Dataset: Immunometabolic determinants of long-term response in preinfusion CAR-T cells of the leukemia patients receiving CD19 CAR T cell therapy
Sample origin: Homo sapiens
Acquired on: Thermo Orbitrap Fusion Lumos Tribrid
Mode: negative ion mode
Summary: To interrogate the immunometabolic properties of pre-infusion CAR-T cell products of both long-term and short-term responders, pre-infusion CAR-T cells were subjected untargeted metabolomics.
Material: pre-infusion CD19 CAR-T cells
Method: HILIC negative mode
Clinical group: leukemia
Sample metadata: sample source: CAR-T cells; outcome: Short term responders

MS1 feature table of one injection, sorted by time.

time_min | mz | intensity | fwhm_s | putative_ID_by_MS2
6.89 | 186.0772 | 2.3e6 | 14 | C8H12NO4-
6.89 | 112.9857 | 1.6e6 | 21 |
6.89 | 75.0087 | 1.4e6 | 9 |
6.89 | 119.0350 | 6.7e5 | 22 |
6.89 | 317.0644 | 5.7e5 | 3 |
6.89 | 155.0018 | 5.4e5 | 20 |
6.89 | 208.9344 | 3.9e5 | 16 |
6.89 | 111.0201 | 3.0e5 | 17 |
6.89 | 344.0835 | 2.9e5 | 4 |
6.90 | 124.0074 | 3.7e6 | 3 | C2H7NO3S [M-H]-
6.90 | 232.9247 | 9.6e5 | 16 |
6.90 | 254.9610 | 3.0e5 | 16 |
6.92 | 128.0354 | 4.5e5 | 25 | C5H6NO3-
6.92 | 237.0913 | 4.3e5 | 3 | 4-(2-Hydroxyethyl)-1-piperazineethanesulfonic acid, C8H18N2O4S [M-H]-
6.92 | 112.9992 | 4.1e5 | 3 |
6.92 | 206.0097 | 3.3e5 | 7 |
6.93 | 119.0170 | 7.7e5 | 12 |
6.93 | 221.0306 | 6.5e5 | 3 |
6.94 | 116.9724 | 8.2e5 | 2 |
6.95 | 202.0458 | 4.2e5 | 2 |
6.96 | 118.9695 | 5.5e5 | 7 |
6.97 | 127.0013 | 3.5e6 | 3 |
6.97 | 116.9725 | 1.7e6 | 5 |
6.97 | 202.0992 | 9.1e5 | 7 |
6.97 | 127.9966 | 4.6e5 | 9 |
6.97 | 112.9993 | 3.4e5 | 3 |
6.98 | 202.4734 | 9.9e5 | 5 |
6.98 | 455.0140 | 9.4e5 | 6 |
6.98 | 362.9818 | 7.1e5 | 6 |
6.98 | 280.9785 | 6.9e5 | 6 |
6.98 | 537.0171 | 6.8e5 | 6 |
6.98 | 209.0038 | 6.1e5 | 6 |
6.98 | 201.3524 | 5.1e5 | 8 |
6.98 | 619.0206 | 3.7e5 | 6 |
6.98 | 141.2469 | 3.3e5 | 5 |
6.98 | 178.2927 | 3.3e5 | 6 |
6.99 | 141.0169 | 3.3e8 | 7 |
6.99 | 305.0230 | 9.2e7 | 6 |
6.99 | 387.0261 | 7.6e7 | 6 |
6.99 | 223.0199 | 5.1e7 | 6 |
6.99 | 469.0290 | 4.4e7 | 5 |
6.99 | 551.0326 | 2.8e7 | 6 |
6.99 | 633.0363 | 1.7e7 | 5 |
6.99 | 142.0202 | 1.5e7 | 7 |
6.99 | 715.0397 | 1.0e7 | 6 |
6.99 | 202.0900 | 5.3e6 | 5 |
6.99 | 202.0931 | 3.2e6 | 6 |
6.99 | 797.0434 | 3.1e6 | 6 |
6.99 | 202.0578 | 2.3e6 | 4 |
6.99 | 373.0106 | 1.2e6 | 6 |
6.99 | 201.9986 | 1.2e6 | 6 |
6.99 | 201.0713 | 6.0e5 | 6 |
6.99 | 444.9851 | 5.4e5 | 5 |
6.99 | 89.8136 | 4.2e5 | 6 |
6.99 | 701.0244 | 4.2e5 | 5 |
6.99 | 526.9881 | 3.4e5 | 5 |
7.00 | 202.0643 | 5.9e6 | 6 |
7.00 | 202.0882 | 2.5e6 | 8 |
7.00 | 202.0963 | 2.5e6 | 5 |
7.00 | 202.0550 | 1.5e6 | 5 |
7.00 | 201.6826 | 1.3e6 | 4 |
7.00 | 202.1057 | 7.7e5 | 4 |
7.01 | 291.0075 | 1.5e6 | 6 |
7.01 | 201.6858 | 9.2e5 | 6 |
7.01 | 202.4762 | 7.9e5 | 2 |
7.01 | 140.7883 | 3.4e5 | 7 |
7.01 | 364.9785 | 3.2e5 | 6 |
7.01 | 141.2485 | 3.1e5 | 3 |
7.02 | 202.0612 | 2.1e6 | 8 |
7.02 | 141.0252 | 1.4e6 | 8 |
7.02 | 140.7864 | 3.5e5 | 8 |
7.03 | 134.0473 | 7.7e5 | 7 | C5H5N5 [M-H]-
7.03 | 202.0515 | 6.5e5 | 3 |
7.03 | 202.1025 | 5.5e5 | 8 |
7.03 | 202.1089 | 4.5e5 | 2 |
7.08 | 119.0350 | 5.6e5 | 11 |
7.08 | 141.0103 | 5.4e5 | 5 |
7.08 | 85.0043 | 5.4e5 | 3 |
7.10 | 124.1219 | 7.3e5 | 34 |
7.12 | 128.0353 | 3.3e5 | 11 | C5H6NO3-
7.13 | 221.0305 | 1.3e6 | 5 |
7.14 | 119.0170 | 1.2e6 | 10 |
7.14 | 85.0043 | 5.5e5 | 6 |
7.14 | 119.0350 | 5.5e5 | 40 |
7.14 | 179.0381 | 5.4e5 | 12 | C6H11O4S-
7.14 | 194.9889 | 3.1e5 | 10 |
7.15 | 121.0444 | 9.8e5 | 4 |
7.15 | 143.9913 | 4.3e5 | 9 |
7.15 | 225.0293 | 3.3e5 | 3 |
7.19 | 565.1038 | 2.9e5 | 8 |
7.20 | 483.1006 | 4.0e5 | 9 |
7.21 | 151.0707 | 1.1e6 | 4 |
7.21 | 173.0526 | 4.3e5 | 3 |
7.22 | 319.0943 | 3.1e6 | 16 |
7.22 | 497.1721 | 3.4e5 | 6 |
7.24 | 401.0975 | 5.7e5 | 8 |
7.28 | 75.0088 | 6.1e5 | 3 |
7.29 | 85.0043 | 5.9e5 | 9 |
7.31 | 117.0193 | 1.3e6 | 5 | C4H5O4-
7.36 | 237.0912 | 3.4e7 | 5 |
7.36 | 322.0689 | 7.9e5 | 15 |
7.36 | 497.1720 | 6.3e5 | 3 |
7.37 | 202.0612 | 3.3e5 | 5 |
7.37 | 411.0566 | 3.0e5 | 4 |
7.39 | 112.9856 | 1.5e6 | 100 |
7.39 | 85.0043 | 5.6e5 | 7 |
7.44 | 146.9659 | 7.0e5 | 31 |
7.68 | 119.0170 | 5.6e5 | 23 |
7.80 | 193.0653 | 3.5e5 | 4 |
7.82 | 121.0444 | 2.9e5 | 91 |
7.85 | 85.0043 | 6.2e5 | 28 |
7.86 | 89.0244 | 5.8e5 | 50 | C3H5O3-
7.86 | 254.9608 | 4.4e5 | 93 |
7.90 | 119.0170 | 6.3e5 | 13 |
7.92 | 404.1043 | 2.0e6 | 8 |
7.92 | 379.0825 | 8.3e5 | 8 |
7.92 | 287.9941 | 7.2e5 | 76 |
7.92 | 245.0430 | 4.9e5 | 7 | C6H14O8P-
7.92 | 483.1329 | 4.7e5 | 8 |
7.92 | 202.0611 | 4.6e5 | 5 |
7.92 | 202.0932 | 4.5e5 | 7 |
7.92 | 124.1219 | 2.9e5 | 4 |
7.94 | 75.0088 | 7.4e5 | 4 |
7.94 | 89.0244 | 5.9e5 | 3 |
7.95 | 85.0043 | 6.1e5 | 11 |
7.95 | 202.0644 | 5.0e5 | 19 |
7.96 | 401.1298 | 2.3e6 | 8 |
7.96 | 423.1120 | 7.8e5 | 8 |
7.97 | 119.0350 | 6.0e5 | 65 |
7.98 | 341.1086 | 1.2e7 | 8 |
7.98 | 377.0853 | 2.8e6 | 8 |
8.01 | 119.0170 | 6.2e5 | 25 |
8.07 | 371.1192 | 3.9e5 | 29 | C13H23O12-
8.09 | 85.0043 | 5.4e5 | 11 |
8.10 | 94.9806 | 3.4e5 | 91 |
8.10 | 73.0295 | 3.0e5 | 28 |
8.11 | 202.0898 | 3.1e5 | 6 |
8.13 | 235.9534 | 3.1e5 | 66 |
8.14 | 347.0749 | 8.0e5 | 31 |
8.14 | 196.9946 | 7.9e5 | 81 |
8.14 | 334.9383 | 3.9e5 | 58 |
8.22 | 232.9245 | 3.8e6 | 71 |
8.22 | 172.9578 | 3.6e6 | 75 |
8.22 | 310.9019 | 8.9e5 | 67 |
8.22 | 314.9278 | 5.4e5 | 50 |
8.22 | 242.0797 | 4.1e5 | 6 | C7H17NO6P-
8.22 | 316.1165 | 3.0e5 | 7 | C10H23NO8P-
8.22 | 112.9992 | 2.9e5 | 18 |
8.22 | 145.0618 | 5.5e5 | 6 | C5H9N2O3-
8.25 | 117.0193 | 1.8e6 | 12 |
8.26 | 370.8686 | 4.5e5 | 39 |
8.26 | 234.9214 | 4.0e5 | 69 |
8.28 | 233.9241 | 5.6e5 | 69 |
8.29 | 256.9609 | 1.1e6 | 73 |
8.31 | 104.0354 | 4.5e5 | 6 | C3H7NO3 [M-H]-
8.32 | 292.8913 | 1.5e6 | 68 |
8.32 | 286.9118 | 4.4e5 | 38 |
8.38 | 119.0170 | 5.2e5 | 4 |
8.39 | 179.0560 | 2.1e6 | 5 |
8.39 | 239.0771 | 1.4e6 | 5 | C8H15O8-
8.39 | 215.0325 | 5.2e5 | 5 |
8.40 | 131.0462 | 3.2e5 | 5 |
8.42 | 154.9474 | 8.8e5 | 74 |
8.42 | 202.0900 | 4.4e5 | 12 |
8.43 | 214.0484 | 2.0e6 | 7 | C5H13NO6P-
8.47 | 292.9457 | 3.9e5 | 69 |
8.48 | 173.9574 | 3.6e5 | 74 |
8.52 | 232.9787 | 3.3e5 | 72 |
8.54 | 208.9342 | 1.0e6 | 47 |
8.54 | 85.0043 | 4.7e5 | 5 |
8.54 | 210.9313 | 4.3e5 | 47 |
8.54 | 133.0142 | 3.0e5 | 10 | C4H5O5-
8.57 | 346.0555 | 3.8e6 | 6 | C10H13N5O7P-
8.57 | 155.0017 | 9.1e5 | 85 |
8.60 | 134.0472 | 1.0e6 | 94 | Adenine, C5H5N5 [M-H]-
8.60 | 155.0017 | 9.3e5 | 11 |
8.60 | 119.0170 | 5.6e5 | 4 |
8.62 | 101.0244 | 4.5e5 | 5 | C4H5O3-
8.62 | 112.9993 | 2.9e5 | 22 |
8.64 | 96.9696 | 1.2e6 | 10 |
8.65 | 119.0170 | 4.8e5 | 5 |
8.67 | 323.0283 | 3.0e6 | 6 |
8.67 | 101.0244 | 3.6e5 | 7 | C4H5O3-
8.71 | 141.0169 | 2.5e6 | 5 |
8.75 | 117.0193 | 1.6e6 | 9 |
8.76 | 128.0353 | 6.3e5 | 3 |
8.76 | 102.0561 | 5.0e5 | 3 | C4H8NO2-
8.77 | 146.0459 | 5.8e6 | 3 | C5H8NO4-
8.77 | 78.9590 | 2.3e6 | 2 |
8.77 | 347.0398 | 7.9e5 | 4 | Inosine-5'-monophosphate, C10H13N4O8P [M-H]-
8.77 | 133.0143 | 3.7e5 | 16 | C4H5O5-
8.78 | 234.9137 | 5.5e5 | 3 |
8.78 | 178.9727 | 4.4e5 | 21 |
8.78 | 111.0088 | 4.1e5 | 2 | C5H3O3-
8.78 | 252.9242 | 3.8e5 | 3 |
8.78 | 114.0276 | 3.2e5 | 5 |
8.79 | 174.9470 | 2.4e6 | 6 |
8.80 | 254.9132 | 2.9e6 | 17 |
8.80 | 216.9282 | 2.3e6 | 18 |
8.80 | 236.9026 | 1.1e6 | 16 |
